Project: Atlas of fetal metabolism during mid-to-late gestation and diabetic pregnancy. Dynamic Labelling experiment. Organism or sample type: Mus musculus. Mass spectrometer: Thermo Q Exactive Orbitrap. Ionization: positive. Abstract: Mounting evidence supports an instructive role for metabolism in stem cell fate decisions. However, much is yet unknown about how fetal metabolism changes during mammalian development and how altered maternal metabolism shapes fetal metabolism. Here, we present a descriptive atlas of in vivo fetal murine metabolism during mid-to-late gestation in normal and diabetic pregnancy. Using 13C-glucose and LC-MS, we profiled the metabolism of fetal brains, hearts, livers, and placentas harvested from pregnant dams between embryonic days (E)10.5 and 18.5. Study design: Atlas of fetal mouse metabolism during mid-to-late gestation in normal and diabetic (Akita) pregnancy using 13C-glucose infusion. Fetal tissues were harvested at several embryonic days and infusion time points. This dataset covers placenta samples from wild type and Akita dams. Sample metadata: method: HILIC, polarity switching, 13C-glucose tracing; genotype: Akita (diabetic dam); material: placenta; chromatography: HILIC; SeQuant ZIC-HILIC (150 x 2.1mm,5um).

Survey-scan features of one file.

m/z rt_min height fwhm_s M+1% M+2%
244.0783 5.27 1.4e5 24 - -
162.0497 5.27 1.2e5 13 - -
72.0813 5.33 1.1e6 13 5 -
188.1276 5.33 1.4e5 27 9 -
174.0382 5.44 5.2e5 17 5 -
123.0438 5.44 1.1e5 10 - -
130.0860 5.50 2.1e6 20 7 -
113.1155 5.50 3.2e5 27 - -
216.1223 5.50 1.8e5 30 10 -
84.0811 5.50 1.3e5 20 - -
188.0537 5.50 1.3e5 17 - -
182.0807 5.55 2.8e6 17 10 -
136.0753 5.55 1.4e6 17 9 -
165.0542 5.55 1.3e6 17 9 -
176.1276 5.55 6.8e5 23 8 -
166.0719 5.55 6.8e5 20 6 -
123.0439 5.55 5.9e5 13 6 -
119.0490 5.55 3.7e5 17 8 -
147.0436 5.55 2.6e5 13 11 -
226.0442 5.55 1.9e5 13 9 -
144.1015 5.55 1.8e5 43 - -
166.0528 5.61 1.8e5 13 - -
116.0656 5.66 1.5e5 16 7 53
189.1228 5.66 1.3e5 16 - -
213.0977 5.72 4.0e5 53 - -
116.0706 5.77 3.9e7 16 0 -
117.0738 5.77 2.2e6 16 2 -
152.0563 5.77 8.5e5 33 6 -
284.0978 5.77 4.0e5 13 10 -
194.0840 5.77 1.4e5 53 10 -
79.0216 5.77 1.2e5 70 - -
160.0964 5.83 2.4e6 23 7 -
306.0796 5.83 2.8e5 19 11 -
247.0568 5.83 1.8e5 16 - -
282.1185 5.83 1.0e5 13 - -
112.1121 5.88 4.2e6 26 - -
146.0807 5.88 9.3e5 16 5 -
175.0571 5.88 1.8e5 16 - -
100.0759 5.88 1.4e5 19 - -
259.0916 5.88 1.4e5 13 - -
250.0500 5.88 1.1e5 29 - -
118.0861 5.94 1.8e7 16 5 -
204.1223 5.94 1.5e6 16 - -
262.1274 5.94 3.0e5 13 - -
174.1481 5.94 2.3e5 16 - -
175.1070 5.99 1.3e6 13 - -
143.0811 5.99 6.3e5 16 - -
197.0890 5.99 2.2e5 10 - -
190.1431 5.99 1.5e5 13 - -
103.0390 6.04 6.6e5 12 - -
128.9532 6.04 4.3e5 19 - -
113.1154 6.04 3.4e5 41 - -
162.1175 6.09 4.6e6 22 8 88
162.1230 6.09 8.2e5 22 - -
162.1249 6.09 6.7e5 22 - -
85.0258 6.09 1.4e5 16 - -
162.1119 6.15 7.4e8 22 8 1
102.0914 6.15 1.4e6 22 5 -
162.1189 6.20 5.5e6 22 7 74
323.2162 6.20 3.7e6 12 14 -
163.1092 6.20 2.8e6 22 6 -
274.0910 6.20 1.7e6 15 14 -
310.1118 6.20 1.3e6 12 - -
321.2370 6.20 1.3e6 12 - -
332.0935 6.20 1.0e6 12 - -
292.1014 6.20 9.2e5 12 - -
103.0391 6.20 7.4e5 15 - -
160.1329 6.26 1.1e8 18 9 -
162.1056 6.26 4.5e6 25 - -
161.1296 6.26 4.2e5 21 - -
101.0598 6.26 2.4e5 18 - -
333.0848 6.26 1.7e5 12 - -
146.1172 6.30 1.4e7 18 7 -
120.0654 6.30 5.4e6 15 4 -
102.0551 6.30 1.8e6 15 - -
74.0605 6.30 8.4e5 12 - -
160.1260 6.30 7.4e5 15 - -
169.9854 6.30 3.6e5 25 - -
160.1420 6.30 3.1e5 15 - -
279.1902 6.30 2.7e5 28 - -
290.1334 6.30 1.8e5 12 - -
126.0218 6.35 7.8e7 15 2 4
118.0862 6.35 6.7e6 25 6 -
251.0356 6.35 5.7e6 12 4 10
108.0114 6.35 3.7e6 12 - -
501.0641 6.35 2.3e6 9 - -
148.0035 6.35 2.2e6 15 - -
626.0782 6.35 1.5e6 9 - -
376.0497 6.35 1.3e6 12 - -
144.1016 6.35 8.5e5 15 - -
127.0211 6.35 6.6e5 12 - -
523.0461 6.35 6.1e5 15 - -
398.0317 6.35 6.0e5 15 - -
273.0175 6.35 4.5e5 15 - -
503.0592 6.35 3.6e5 9 - -
378.0452 6.35 1.6e5 9 - -
212.0944 6.40 1.1e7 44 7 5
773.0744 6.40 8.0e5 15 20 28
167.0478 6.40 6.5e5 12 - -
198.1231 6.40 4.5e5 9 - -
126.0255 6.40 3.8e5 12 - -
191.1021 6.40 3.2e5 9 - -
127.0188 6.40 3.2e5 12 - -
110.0072 6.40 1.8e5 12 - -
154.1337 6.40 1.4e5 9 - -
648.0600 6.40 1.3e5 12 - -
276.1543 6.45 5.2e5 13 11 -
100.0759 6.45 4.6e5 13 - -
87.0444 6.45 1.5e5 13 - -
178.1069 6.50 1.2e5 19 - -
170.0571 6.50 1.1e5 16 - -
156.0764 6.56 1.2e7 19 7 -
110.0714 6.56 4.0e6 19 6 -
205.0677 6.56 4.5e5 19 6 -
178.0582 6.56 2.1e5 22 - -
157.0735 6.56 1.4e5 16 - -
229.1175 6.56 1.1e5 22 - -
203.0520 6.62 2.9e5 16 - -
104.0707 6.62 2.4e5 25 4 -
406.1302 6.62 2.2e5 19 14 -
221.0026 6.62 1.7e5 13 - -
348.0690 6.67 4.7e6 13 10 2
176.1276 6.67 8.6e5 19 9 -
559.1559 6.67 4.9e5 13 19 -
263.0728 6.67 4.5e5 16 9 -
370.0508 6.67 4.4e5 13 11 -
136.0615 6.67 2.8e5 16 - -
276.1902 6.67 1.9e5 19 10 -
219.0468 6.67 1.2e5 13 - -
392.0324 6.67 1.1e5 10 - -
155.0423 6.72 5.8e5 13 - -
114.0914 6.72 2.1e5 53 8 -
234.0762 6.78 8.2e5 44 - -
338.1808 6.78 3.7e5 19 17 -
250.0501 6.78 1.4e5 38 - -
191.0397 6.78 1.4e5 22 - -
87.0556 6.78 1.1e5 12 - -
130.0497 6.83 2.2e7 19 6 1
147.0760 6.83 2.0e7 16 0 1
132.0653 6.83 4.2e6 18 6 1
169.0578 6.83 1.8e6 16 5 -
84.0447 6.83 1.6e6 28 4 -
148.0793 6.83 1.1e6 16 2 -
101.0711 6.83 7.8e5 19 4 -
151.0474 6.83 5.7e5 19 6 -
152.0314 6.83 3.8e5 19 6 -
129.0657 6.83 2.6e5 15 6 -
332.5603 6.83 2.5e5 16 22 -
86.0604 6.83 2.4e5 18 - -
171.0759 6.83 2.0e5 22 7 8
686.0953 6.83 1.8e5 28 25 -
148.0731 6.83 1.6e5 16 - -
664.1136 6.88 2.3e6 16 24 6
290.0858 6.88 1.4e6 12 11 -
326.1067 6.88 1.1e6 12 11 3
123.0552 6.88 1.0e6 12 7 -
348.0882 6.88 7.5e5 12 12 -
308.0965 6.88 5.6e5 15 - -
288.0736 6.88 4.2e5 12 - -
148.0596 6.88 2.0e5 12 - -
130.0444 6.88 1.1e5 22 - -
110.0271 6.93 7.3e5 18 - -
308.0894 6.93 6.8e5 15 - -
163.1153 6.93 5.2e5 18 - -
330.0714 6.93 1.8e5 12 - -
149.0230 6.93 1.6e5 140 - -
92.0167 6.93 1.1e5 18 - -
133.0732 6.98 3.9e5 12 - -
335.0932 6.98 1.8e5 15 - -
280.0909 7.03 6.0e6 21 9 1
90.0552 7.03 3.7e6 18 - -
296.0647 7.03 5.8e5 18 8 -
258.1232 7.03 5.1e5 15 - -
221.0178 7.03 1.9e5 21 - -
192.0237 7.03 1.8e5 15 - -
361.0859 7.03 1.5e5 21 - -
446.1574 7.03 1.4e5 18 - -
258.1091 7.08 9.0e7 21 9 1
104.1071 7.08 2.8e6 21 5 -
102.0551 7.08 1.1e6 12 4 -
362.0822 7.08 5.7e5 21 8 -
149.0634 7.08 4.9e5 15 - -
284.1052 7.08 4.6e5 18 10 -
259.1069 7.08 3.0e5 15 - -
336.0860 7.08 2.5e5 21 - -
124.9986 7.08 2.4e5 18 - -
262.1016 7.08 2.2e5 15 - -
283.1088 7.08 1.2e5 18 - -
98.9833 7.08 1.0e5 18 - -
132.0707 7.13 1.8e6 12 - -
515.2110 7.13 8.0e5 15 19 -
389.1780 7.13 7.4e5 12 - -
132.0690 7.13 5.1e5 12 - -
537.1928 7.13 4.6e5 15 23 -
132.0674 7.13 3.4e5 12 - -
343.1630 7.13 3.1e5 21 - -
263.1453 7.13 2.0e5 15 - -
132.0764 7.18 2.4e8 15 0 -
133.0797 7.18 1.2e7 15 1 -
90.0552 7.18 4.9e6 15 3 -
